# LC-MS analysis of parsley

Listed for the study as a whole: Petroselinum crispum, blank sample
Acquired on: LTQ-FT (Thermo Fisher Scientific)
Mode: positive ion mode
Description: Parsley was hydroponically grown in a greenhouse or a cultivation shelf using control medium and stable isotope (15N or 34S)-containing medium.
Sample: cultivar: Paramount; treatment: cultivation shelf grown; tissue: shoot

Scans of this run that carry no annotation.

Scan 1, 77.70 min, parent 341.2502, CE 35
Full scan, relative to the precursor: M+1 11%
{121.0803, 0.03} {134.9842, 0.05} {147.0179, 0.02} {149.0293, 0.02} {217.1562, 0.02} {231.1648, 0.02} {247.2133, 0.05} {305.3249, 0.04} {313.1128, 0.02} {323.2303, 1.00}.

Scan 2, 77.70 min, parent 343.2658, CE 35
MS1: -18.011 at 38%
{247.3100, 0.02} {307.3768, 0.03} {325.2846, 1.00}.

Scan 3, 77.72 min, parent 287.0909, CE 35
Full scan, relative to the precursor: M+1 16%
{200.9927, 0.04} {202.1830, 0.08} {203.0063, 1.00} {215.0912, 0.02}.

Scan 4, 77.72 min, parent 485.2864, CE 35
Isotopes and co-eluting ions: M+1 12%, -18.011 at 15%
{277.0780, 0.16} {351.3321, 0.11} {424.7317, 0.08} {439.3567, 0.12} {440.8124, 0.13} {443.6521, 0.08} {448.3159, 0.08} {449.4352, 0.36} {467.1763, 1.00} {470.0307, 0.07}.

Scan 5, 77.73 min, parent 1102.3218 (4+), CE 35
{566.5093, 0.47} {594.3197, 0.37} {793.6880, 0.35} {1064.7207, 1.00} {1065.8975, 0.66} {1069.8556, 0.70} {1070.7057, 0.38} {1084.4978, 0.96} {1368.6437, 0.85} {1425.3068, 0.88}.

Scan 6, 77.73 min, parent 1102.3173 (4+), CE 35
{375.2261, 0.12} {677.5101, 0.20} {807.1101, 0.60} {941.2484, 0.95} {1059.6090, 0.14} {1064.8982, 0.39} {1084.7496, 1.00} {1139.0684, 0.24} {1393.0480, 0.11} {1591.0183, 0.22}.

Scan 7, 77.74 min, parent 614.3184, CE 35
{502.5428, 0.17} {509.9702, 0.25} {512.9177, 0.17} {536.2827, 0.20} {567.5229, 0.25} {582.2220, 0.17} {583.8313, 0.21} {586.2772, 0.18} {595.3555, 0.80} {596.4609, 1.00}.

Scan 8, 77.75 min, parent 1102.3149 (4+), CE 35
{675.4794, 0.37} {952.8959, 1.00} {965.2377, 0.80} {1058.4456, 0.49} {1074.7961, 0.61} {1084.3206, 0.48} {1093.5204, 0.37} {1325.6486, 0.93} {1425.3446, 0.34} {1428.8577, 0.36}.

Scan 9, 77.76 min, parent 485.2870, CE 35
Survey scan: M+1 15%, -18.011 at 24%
{277.1386, 0.26} {313.1489, 0.20} {349.1705, 0.17} {417.3522, 0.15} {444.0440, 0.17} {449.4429, 0.37} {467.4181, 1.00} {468.4087, 0.21} {469.2047, 0.17} {476.2568, 0.30}.

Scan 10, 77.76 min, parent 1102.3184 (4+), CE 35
{549.9196, 0.20} {685.4908, 0.24} {740.7410, 0.20} {772.3020, 0.43} {884.0928, 0.60} {1051.2954, 0.68} {1084.8796, 0.26} {1331.2573, 1.00} {1393.7203, 0.95} {1447.7710, 0.22}.

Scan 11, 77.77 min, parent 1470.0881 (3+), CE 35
{1230.1282, 0.22} {1375.4832, 1.00} {1434.2047, 0.66} {1451.7671, 0.23}.

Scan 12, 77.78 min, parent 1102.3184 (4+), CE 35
{458.6826, 0.78} {877.4020, 0.50} {942.5547, 0.71} {944.7694, 0.45} {977.5844, 0.65} {1055.5510, 0.63} {1064.0078, 0.60} {1084.3824, 0.63} {1267.8682, 0.95} {1540.0985, 1.00}.

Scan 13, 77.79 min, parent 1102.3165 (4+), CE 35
{740.0508, 0.26} {855.5193, 0.52} {909.5497, 0.43} {929.6685, 0.23} {943.4686, 0.26} {1066.8433, 0.57} {1254.7686, 1.00} {1385.5343, 0.92} {1575.9924, 0.33} {1624.7711, 0.53}.

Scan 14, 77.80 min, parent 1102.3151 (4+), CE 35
{541.7623, 0.28} {589.3370, 0.37} {793.5964, 0.35} {814.4407, 0.33} {896.6298, 0.31} {968.2528, 0.30} {971.5417, 0.40} {1084.4883, 1.00} {1104.2595, 0.36} {1263.2598, 0.47}.

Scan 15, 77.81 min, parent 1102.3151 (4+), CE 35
{770.5555, 0.22} {811.2264, 0.23} {916.8884, 0.41} {963.4257, 0.19} {972.1979, 1.00} {1005.1267, 0.16} {1059.1165, 0.48} {1070.0383, 0.51} {1072.6669, 0.26} {1256.2593, 0.40}.

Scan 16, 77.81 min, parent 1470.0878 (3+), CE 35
{441.3235, 0.74} {986.2032, 0.51} {1240.8518, 0.29} {1433.3563, 0.57} {1447.7473, 1.00} {1452.0938, 0.33}.

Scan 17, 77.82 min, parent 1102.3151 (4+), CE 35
{809.5310, 0.44} {1057.4589, 0.87} {1062.9445, 0.89} {1080.5740, 0.49} {1327.9807, 0.55} {1358.9846, 1.00} {1393.6348, 0.79} {1613.9716, 0.55} {1736.5270, 0.97} {1819.7292, 0.73}.

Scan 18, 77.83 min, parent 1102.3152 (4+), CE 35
{614.6838, 0.37} {772.3553, 0.35} {794.8141, 0.50} {934.1246, 0.57} {1058.2325, 0.61} {1060.6509, 0.87} {1084.6362, 0.47} {1085.9001, 0.43} {1086.8577, 1.00} {1363.1902, 0.62}.

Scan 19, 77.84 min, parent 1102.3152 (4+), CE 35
{924.1307, 0.47} {940.2256, 0.57} {1010.9116, 0.35} {1031.4541, 0.30} {1050.2820, 0.67} {1073.1124, 0.40} {1083.0068, 0.50} {1085.9402, 1.00} {1243.0862, 0.87} {1629.7142, 0.48}.

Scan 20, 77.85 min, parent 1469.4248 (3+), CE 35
{791.3761, 0.14} {793.3115, 0.36} {1233.5557, 0.47} {1378.3993, 1.00}.

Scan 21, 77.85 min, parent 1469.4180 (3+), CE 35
{791.8357, 0.32} {908.4082, 1.00} {952.4008, 0.42} {1031.6742, 0.23} {1253.8782, 0.14} {1298.7627, 0.84} {1426.7804, 0.26} {1827.3459, 0.57}.

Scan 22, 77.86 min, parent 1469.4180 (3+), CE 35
{1145.7559, 0.40} {1447.2909, 1.00}.

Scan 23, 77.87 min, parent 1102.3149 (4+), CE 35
{503.3433, 0.35} {931.8292, 0.52} {1048.1195, 0.35} {1065.4141, 1.00} {1067.8638, 0.66} {1069.9238, 0.58} {1357.7828, 0.33} {1376.9237, 0.75} {1426.3090, 0.57} {1620.4164, 0.59}.

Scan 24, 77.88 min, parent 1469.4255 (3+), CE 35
{942.2935, 0.54} {1284.0555, 0.58} {1341.7927, 1.00} {1392.7555, 0.23}.

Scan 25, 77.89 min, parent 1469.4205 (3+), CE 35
{834.9771, 0.32} {1198.2152, 1.00} {1450.4391, 0.38} {1612.4061, 0.62} {1637.7701, 0.37}.

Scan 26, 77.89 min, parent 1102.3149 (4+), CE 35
{1065.5063, 0.61} {1069.8916, 1.00} {1151.4827, 0.32} {1219.8691, 0.40} {1235.2786, 0.38} {1327.5710, 0.37} {1376.8256, 0.93} {1377.6636, 0.63} {1735.4928, 0.38} {1809.4846, 0.28}.

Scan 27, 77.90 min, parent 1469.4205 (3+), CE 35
{868.8630, 0.13} {1402.9506, 1.00} {1410.7980, 0.31} {1425.6433, 0.62} {1444.7872, 0.51} {1451.9149, 0.57} {1455.0795, 0.65}.

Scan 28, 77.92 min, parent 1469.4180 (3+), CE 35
{948.4436, 1.00} {1051.3839, 0.20} {1156.3774, 0.39} {1316.1072, 0.56} {1435.6947, 0.29}.

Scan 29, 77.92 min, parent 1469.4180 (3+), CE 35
{1128.6554, 0.35} {1167.7795, 1.00} {1322.0397, 0.37} {1447.4668, 0.20} {1451.6685, 0.33}.

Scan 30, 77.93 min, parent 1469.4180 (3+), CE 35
{1319.1859, 0.08} {1366.3762, 0.12} {1376.7271, 0.06} {1419.9298, 0.21} {1425.5704, 1.00} {1426.4651, 0.68} {1427.4821, 0.09} {1735.6394, 0.18} {1844.7395, 0.14} {1991.4938, 0.20}.

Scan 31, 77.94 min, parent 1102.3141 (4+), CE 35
{1065.7327, 0.71} {1069.7131, 0.76} {1151.5798, 0.49} {1268.7734, 0.50} {1301.5800, 0.46} {1357.8690, 0.88} {1371.0758, 1.00} {1377.1467, 0.65} {1414.2511, 0.56} {1581.6801, 0.64}.

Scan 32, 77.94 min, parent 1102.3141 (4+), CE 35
{543.5333, 0.17} {751.3289, 0.11} {988.9067, 0.16} {989.9097, 0.21} {1006.6725, 0.12} {1037.0562, 0.38} {1037.8184, 0.18} {1067.8109, 0.11} {1084.7522, 1.00} {1431.1685, 0.13}.

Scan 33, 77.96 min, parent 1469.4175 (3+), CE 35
{899.8160, 0.45} {933.8279, 0.24} {1225.1200, 0.32} {1339.9639, 0.26} {1376.9346, 0.41} {1425.6257, 0.73} {1426.6327, 0.37} {1430.9784, 0.57} {1440.8999, 0.67} {1446.9009, 1.00}.

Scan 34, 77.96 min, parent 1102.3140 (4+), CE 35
{1065.6403, 0.45} {1069.9025, 1.00} {1178.1423, 0.31} {1229.8538, 0.19} {1350.9840, 0.17} {1357.8265, 0.28} {1377.2262, 0.36} {1426.5510, 0.33} {1543.6024, 0.17} {1736.0778, 0.15}.

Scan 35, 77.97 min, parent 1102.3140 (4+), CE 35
{659.1917, 0.67} {762.5937, 0.62} {773.8351, 0.94} {799.6531, 0.60} {810.5106, 0.60} {811.4415, 0.68} {972.6327, 0.53} {1002.8499, 0.47} {1037.3372, 1.00} {1094.0571, 0.57}.

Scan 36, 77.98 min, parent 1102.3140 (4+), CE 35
{1028.8229, 0.28} {1033.0219, 0.27} {1065.3948, 0.52} {1066.3740, 0.27} {1070.0781, 0.66} {1081.5516, 0.28} {1313.1022, 0.58} {1368.5175, 0.25} {1377.2324, 1.00} {1377.9537, 0.30}.

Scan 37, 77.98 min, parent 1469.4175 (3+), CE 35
{706.6183, 0.40} {783.7861, 0.21} {1314.1963, 0.42} {1331.1655, 0.19} {1339.1166, 0.85} {1424.9269, 0.40} {1442.4601, 1.00} {1451.1320, 0.78} {1793.2722, 0.98} {1850.9418, 0.58}.

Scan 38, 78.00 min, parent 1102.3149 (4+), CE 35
{726.0666, 0.79} {765.7374, 0.61} {817.1324, 0.60} {878.7681, 1.00} {945.3135, 0.78} {1009.7561, 0.52} {1021.6711, 0.46} {1045.8593, 0.49} {1079.9738, 0.47} {1084.9487, 0.57}.

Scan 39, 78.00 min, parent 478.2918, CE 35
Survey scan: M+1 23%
{337.3224, 1.00} {460.3752, 0.03}.

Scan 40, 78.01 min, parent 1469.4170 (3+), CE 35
{1413.3400, 0.22} {1414.1416, 0.18} {1415.0955, 0.19} {1416.4866, 0.12} {1425.9811, 1.00} {1679.4324, 0.21} {1735.6229, 0.21} {1808.9481, 0.21} {1853.0090, 0.13} {1991.2257, 0.25}.

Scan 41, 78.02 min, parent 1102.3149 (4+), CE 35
{1065.6760, 0.25} {1070.1158, 1.00} {1177.9592, 0.13} {1178.8740, 0.13} {1200.8582, 0.13} {1371.8754, 0.12} {1377.4337, 0.59} {1414.7428, 0.16} {1426.6171, 0.29} {1594.4127, 0.12}.

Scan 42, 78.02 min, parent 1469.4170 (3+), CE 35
{1094.7705, 0.78} {1384.2076, 0.32} {1398.9546, 0.41} {1430.8412, 0.38} {1440.7634, 0.38} {1450.6649, 1.00}.

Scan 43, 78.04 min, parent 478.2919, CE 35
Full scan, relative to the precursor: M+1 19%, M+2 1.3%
{337.3170, 1.00} {460.2025, 0.03}.

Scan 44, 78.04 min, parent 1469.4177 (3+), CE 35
{823.2744, 0.35} {959.8170, 0.59} {996.4095, 0.11} {1084.6238, 0.83} {1320.7219, 0.17} {1406.6052, 0.46} {1430.9435, 1.00} {1435.8566, 0.53} {1451.9008, 0.55}.

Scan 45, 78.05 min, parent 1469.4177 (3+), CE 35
{777.7905, 0.17} {1301.5511, 0.22} {1358.5696, 0.17} {1367.7830, 0.17} {1425.3843, 0.28} {1426.1675, 1.00} {1593.2842, 0.16} {1629.7572, 0.67} {1809.0857, 0.31} {1991.5270, 0.36}.

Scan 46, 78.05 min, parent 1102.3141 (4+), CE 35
{1028.8676, 0.18} {1065.8020, 0.70} {1070.1116, 1.00} {1151.5331, 0.21} {1322.2814, 0.18} {1357.9047, 0.19} {1377.4572, 0.42} {1414.8846, 0.17} {1426.3959, 0.57} {1679.2028, 0.17}.

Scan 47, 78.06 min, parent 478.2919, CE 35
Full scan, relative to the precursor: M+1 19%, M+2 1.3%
{337.3587, 1.00} {338.3053, 0.71} {460.2245, 0.04} {461.3420, 0.04}.

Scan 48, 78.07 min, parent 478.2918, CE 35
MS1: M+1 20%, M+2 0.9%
{337.3004, 1.00} {460.2058, 0.04}.

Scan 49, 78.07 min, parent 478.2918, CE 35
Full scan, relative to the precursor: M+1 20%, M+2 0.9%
{337.3459, 1.00} {338.2971, 0.70} {460.2835, 0.05} {461.2906, 0.03}.

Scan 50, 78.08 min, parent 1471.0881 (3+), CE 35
{1358.0225, 0.09} {1376.9410, 0.21} {1409.6317, 0.06} {1413.9198, 0.25} {1422.5435, 0.06} {1426.0011, 1.00} {1594.4357, 0.06} {1679.4528, 0.14} {1735.7610, 0.57} {1991.9324, 0.06}.

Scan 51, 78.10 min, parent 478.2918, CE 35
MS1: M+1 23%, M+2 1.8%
{337.3075, 1.00} {338.4259, 0.57} {460.2962, 0.05} {461.3879, 0.02}.

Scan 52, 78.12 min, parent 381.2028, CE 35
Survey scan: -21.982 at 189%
{147.1728, 0.05} {243.2484, 0.14} {245.1593, 0.29} {290.3444, 0.05} {297.3179, 0.10} {317.1349, 0.05} {323.0507, 0.15} {345.0562, 0.06} {359.8806, 0.06} {363.3101, 1.00}.

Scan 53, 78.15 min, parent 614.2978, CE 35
{449.3802, 0.21} {475.4952, 0.21} {523.6330, 0.20} {546.4302, 0.20} {555.3453, 0.31} {567.4733, 0.38} {581.3466, 0.45} {591.5253, 0.28} {595.4014, 1.00} {596.3333, 0.79}.

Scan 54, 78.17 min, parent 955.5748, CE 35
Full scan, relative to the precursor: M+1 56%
{337.3397, 0.53} {389.1131, 0.05} {478.2794, 1.00} {599.6467, 0.06} {788.9296, 0.04} {803.4284, 0.05} {807.6700, 0.06} {821.5533, 0.05} {936.5234, 0.08} {937.7227, 0.06}.

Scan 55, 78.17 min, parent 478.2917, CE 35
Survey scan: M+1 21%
{337.3368, 0.24} {338.3380, 1.00} {339.3621, 0.55} {461.3004, 0.06} {462.3805, 0.05} {465.3961, 0.02}.

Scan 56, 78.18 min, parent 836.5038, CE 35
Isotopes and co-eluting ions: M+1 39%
{558.2004, 0.47} {672.7288, 0.33} {718.8846, 0.32} {720.5539, 0.28} {778.4494, 0.57} {793.1934, 0.29} {808.6664, 0.30} {813.3278, 0.32} {817.7786, 1.00} {818.9681, 0.96}.

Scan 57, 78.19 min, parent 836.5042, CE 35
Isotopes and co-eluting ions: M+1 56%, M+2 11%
{448.0201, 0.54} {506.1978, 0.50} {581.3401, 0.50} {706.4633, 0.66} {749.3271, 0.56} {764.0997, 0.65} {792.9410, 0.51} {799.9422, 1.00} {818.2640, 0.55} {822.5505, 0.40}.

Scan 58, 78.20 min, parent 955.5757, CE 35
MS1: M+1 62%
{337.3642, 0.65} {478.2305, 1.00} {807.4602, 0.05} {865.1123, 0.05} {874.8478, 0.05} {893.8392, 0.06} {894.5674, 0.05} {909.1768, 0.05} {910.9974, 0.06} {911.6512, 0.06}.

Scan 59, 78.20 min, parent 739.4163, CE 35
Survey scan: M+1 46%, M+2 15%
{380.9622, 0.15} {413.2346, 0.39} {429.3875, 0.12} {605.8779, 0.11} {611.7667, 0.14} {635.7989, 0.12} {683.5700, 0.28} {703.3573, 0.13} {720.8269, 0.26} {721.5458, 1.00}.

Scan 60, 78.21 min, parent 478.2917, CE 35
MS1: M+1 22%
{297.1772, 0.02} {338.3635, 1.00} {339.3191, 0.94} {452.4013, 0.01} {461.2645, 0.07} {462.2490, 0.07} {465.2065, 0.04}.
